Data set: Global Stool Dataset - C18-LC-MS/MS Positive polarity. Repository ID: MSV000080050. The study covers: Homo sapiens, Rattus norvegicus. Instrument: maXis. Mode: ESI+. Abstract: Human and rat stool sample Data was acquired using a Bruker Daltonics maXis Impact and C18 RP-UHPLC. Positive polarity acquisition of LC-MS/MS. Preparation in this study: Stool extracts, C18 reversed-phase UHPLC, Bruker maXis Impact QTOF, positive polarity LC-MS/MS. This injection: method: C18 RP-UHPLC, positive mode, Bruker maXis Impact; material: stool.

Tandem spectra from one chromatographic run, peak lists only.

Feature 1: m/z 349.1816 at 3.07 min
other peaks, <25%: 86.098,110.078,132.081,139.999,145.016,165.022,167.012,167.997,173.036,188.038,195.182,198.908,203.094,208.958,220.021,231.113,242.011,243.945,251.918,258.978,265.151,269.940,280.149,284.918,293.077,311.355,337.388 | main peaks, >25%: 349.183

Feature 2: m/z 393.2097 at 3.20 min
other peaks, <25%: 111.090,118.067,120.083,129.066,149.018,167.092,180.079,191.011,216.090,217.099,229.091,232.073,239.057,241.097,246.097,257.104,268.095,273.182,286.945,297.985,300.113,307.137,307.954,311.671,329.174,347.182 | main peaks, >25%: 240.087,393.207

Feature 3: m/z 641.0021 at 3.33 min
other peaks, <25%: 73.952,167.069,172.097,180.103,186.963,202.115,287.980,288.986,336.947,368.086,368.841,402.923,405.166,411.884,414.944,416.063,427.853,435.964,455.995,456.882,483.570,540.015,600.954,601.758,603.017,641.007 | main peaks, >25%: 582.012,602.018

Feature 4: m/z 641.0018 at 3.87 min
other peaks, <25%: 101.057,137.062,264.999,269.184,270.200,282.336,290.702,305.176,313.829,341.057,399.062,407.004,407.121,435.964,460.002,474.826,480.871,484.440,492.093,513.039,514.319,539.066,554.111,562.013,622.017,637.972 | main peaks, >25%: 582.011,602.024

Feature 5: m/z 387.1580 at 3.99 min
other peaks, <25%: 84.958,91.057,113.967,115.966,119.087,121.002,121.094,123.121,126.970,141.090,149.049,149.937,160.084,161.059,169.990,176.004,181.108,201.129,206.888,227.057,242.055,252.101,271.174,307.250,313.156,316.947,337.173 | main peaks, >25%: 180.101

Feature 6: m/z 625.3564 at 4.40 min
other peaks, <25%: 393.969,468.247,475.992,477.988,540.005,541.010,558.015,593.330 | main peaks, >25%: 622.028,623.030

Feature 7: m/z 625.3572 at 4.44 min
other peaks, <25%: 393.970,475.993,477.988,540.004,541.009,558.014 | main peaks, >25%: 622.028,623.030

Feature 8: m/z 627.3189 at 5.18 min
other peaks, <25%: 109.083,166.064,168.107,172.096,182.062,227.969,233.164,293.188,294.133,294.189,308.946,346.880,356.701,407.141,456.982,457.990,483.565,541.006,542.009,543.159,560.024,622.028,625.036 | main peaks, >25%: 150.091,210.057,275.178,335.140,624.036

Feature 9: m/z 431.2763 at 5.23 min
other peaks, <25%: 80.050,97.991,101.059,109.099,119.084,121.098,133.103,139.076,147.121,151.120,155.095,173.010,184.109,187.151,201.166,204.977,215.127,251.168,276.987,310.888,313.199,324.141,332.668,336.108,346.158,376.093,395.962 | main peaks, >25%: 431.274

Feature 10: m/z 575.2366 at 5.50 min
other peaks, <25%: 126.097,174.097,195.146,195.916,205.028,241.143,280.995,312.091,316.979,331.098,365.158,385.197,391.166,449.250,456.174,465.232,467.264,480.492,481.251,493.121,494.044,508.999,533.316,539.214,575.234 | main peaks, >25%: 330.096,450.154,451.156

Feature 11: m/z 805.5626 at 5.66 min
other peaks, <25%: 161.132,181.124,203.181,215.180,247.166,339.266,356.267,358.282,359.288,411.249,416.283,431.243,432.250,433.286,449.257,450.259,787.517,803.511 | main peaks, >25%: 357.278,413.265,414.269,415.281

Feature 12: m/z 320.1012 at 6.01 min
other peaks, <25%: 107.047,120.085,122.976,124.114,130.087,133.094,143.069,145.093,146.095,147.118,149.110,149.132,152.978,159.111,160.114,162.992,184.063,185.062,197.098,211.070,236.119,238.118,252.177,254.112,261.139 | main peaks, >25%: 176.143,252.114,253.120

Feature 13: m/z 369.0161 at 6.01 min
other peaks, <25%: 100.970,107.086,120.094,125.926,154.892,165.009,172.903,174.972,192.900,201.093,203.908,207.988,208.079,237.878,238.934,254.923,255.141,265.012,269.942,271.938,277.904,290.940,297.991,313.956,317.999,356.825 | main peaks, >25%: 229.920,268.262

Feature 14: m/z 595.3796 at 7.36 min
other peaks, <25%: 142.936,152.885,159.120,172.906,172.982,193.990,200.099,214.117,220.098,247.020,253.106,254.119,283.196,299.053,319.177,326.900,382.820,384.093,431.022,436.965,456.839,463.304,495.238,503.350,510.121,547.300,556.295 | main peaks, >25%: 595.377

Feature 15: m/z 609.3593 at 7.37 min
other peaks, <25%: 96.925,140.868,147.116,169.048,185.106,231.087,234.935,244.977,256.992,273.106,289.037,292.866,311.015,327.266,330.880,392.154,432.984,439.320,445.170,465.957,474.090,521.577,551.345,573.352,602.705,606.436,607.385 | main peaks, >25%: 609.359

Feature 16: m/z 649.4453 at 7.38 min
other peaks, <25%: 131.071,147.126,149.096,158.977,195.088,196.984,198.096,252.117,301.133,303.086,319.014,329.247,342.859,353.166,369.112,389.018,396.980,420.915,459.192,470.254,472.062,497.790,518.675,543.409,565.188,573.156,614.328 | main peaks, >25%: 649.446

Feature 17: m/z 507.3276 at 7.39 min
other peaks, <25%: 112.043,127.153,132.983,142.060,147.114,154.032,171.065,173.869,200.110,232.070,239.005,243.119,244.035,245.070,246.248,250.979,259.122,261.927,295.204,297.114,345.803,357.942,372.811,421.211,441.189,449.249,484.138 | main peaks, >25%: 507.328

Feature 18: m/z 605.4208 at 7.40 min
other peaks, <25%: 101.059,132.985,161.979,172.099,177.024,191.932,211.061,270.978,281.135,291.059,305.934,308.967,324.990,362.863,372.182,434.139,434.761,453.145,454.073,454.255,475.533,502.810,510.278,531.307,547.267,550.327,603.437 | main peaks, >25%: 605.424

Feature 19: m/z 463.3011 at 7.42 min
other peaks, <25%: 98.034,111.044,123.079,128.040,133.067,139.073,149.097,163.003,171.120,172.094,174.880,186.113,192.939,199.090,201.073,294.314,337.177,345.235,349.168,352.172,380.932,390.180,397.788,401.855,416.177,419.252,433.183 | main peaks, >25%: 463.301

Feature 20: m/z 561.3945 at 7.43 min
other peaks, <25%: 138.100,149.071,172.096,179.975,227.033,234.158,247.094,270.004,281.169,285.163,291.099,291.232,308.785,313.030,313.227,316.070,317.195,330.016,335.106,340.918,357.960,381.009,389.210,423.051,460.266,489.587,531.504 | main peaks, >25%: 561.396

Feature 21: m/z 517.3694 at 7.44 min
other peaks, <25%: 98.977,107.971,132.983,141.003,147.114,168.934,169.022,173.099,179.077,187.053,191.033,191.079,203.074,205.108,216.798,221.096,245.108,254.100,258.157,301.147,312.995,342.940,397.218,422.781,433.208,457.141,478.251 | main peaks, >25%: 517.370

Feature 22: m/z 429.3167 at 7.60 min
other peaks, <25%: 107.971,116.990,118.065,118.981,119.087,133.102,154.934,155.041,172.095,173.081,190.989,192.056,195.094,205.213,242.215,255.055,287.232,301.209,307.895,311.292,315.042,371.162,387.083,391.213,413.256,426.181,427.278 | main peaks, >25%: 429.318

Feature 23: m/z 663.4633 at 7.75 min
other peaks, <25%: 128.960,164.925,185.043,196.100,197.051,197.964,205.860,216.123,254.909,267.169,279.913,281.099,299.029,328.829,330.901,343.215,365.200,373.261,377.193,408.064,447.257,458.971,477.307,507.802,545.274,593.728,660.823 | main peaks, >25%: 663.466

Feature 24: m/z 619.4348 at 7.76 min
other peaks, <25%: 125.991,206.969,245.937,269.934,274.931,289.943,290.930,291.938,309.951,331.952,333.951,349.963,351.959,353.953,354.939,373.969,393.970,395.966,413.976,415.972,455.988,457.982,475.993,541.006 | main peaks, >25%: 477.988,540.006,558.015,619.438

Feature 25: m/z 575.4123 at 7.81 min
other peaks, <25%: 130.039,132.992,157.042,192.980,202.089,213.056,220.963,268.112,268.269,269.958,274.827,277.822,280.929,296.884,304.968,320.970,350.216,357.912,400.951,402.976,409.459,465.245,493.232,513.328,514.987,524.036,573.366 | main peaks, >25%: 575.411

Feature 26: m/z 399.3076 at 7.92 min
other peaks, <25%: 108.000,115.964,128.023,131.970,133.934,134.067,149.093,164.932,171.076,183.126,201.128,215.052,215.149,217.103,233.157,245.148,280.086,296.984,298.964,311.293,318.986,325.847,344.175,358.988,379.330,381.305,393.987 | main peaks, >25%: 399.307

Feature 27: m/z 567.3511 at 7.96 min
other peaks, <25%: 101.061,125.095,128.104,133.088,156.945,176.974,185.076,243.883,292.053,309.208,310.811,313.062,318.844,320.016,325.173,329.042,360.803,361.033,362.917,373.061,383.754,405.358,470.327,496.828,507.303,513.261,565.335 | main peaks, >25%: 567.350

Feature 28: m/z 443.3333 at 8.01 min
other peaks, <25%: 105.070,130.091,132.946,136.082,142.944,144.994,174.082,215.092,235.090,254.100,281.101,301.144,310.303,312.106,333.177,341.178,344.140,350.157,357.133,359.197,373.131,374.102,375.134,376.103,391.124,395.220,400.187 | main peaks, >25%: 443.333

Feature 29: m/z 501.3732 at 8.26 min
other peaks, <25%: 107.966,138.985,161.016,164.920,175.035,176.034,182.894,209.082,212.088,226.953,232.916,238.898,268.858,277.113,291.157,322.107,330.836,335.292,363.094,377.065,399.853,402.688,426.793,485.478,488.259,499.283,499.357 | main peaks, >25%: 501.376

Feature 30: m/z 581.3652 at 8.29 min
other peaks, <25%: 95.092,107.089,107.967,142.941,180.103,184.887,220.031,222.894,245.167,250.969,262.945,292.791,294.829,295.085,309.992,326.813,327.180,337.268,343.216,353.270,363.299,380.769,393.959,395.274,401.039,469.978,470.246 | main peaks, >25%: 581.362
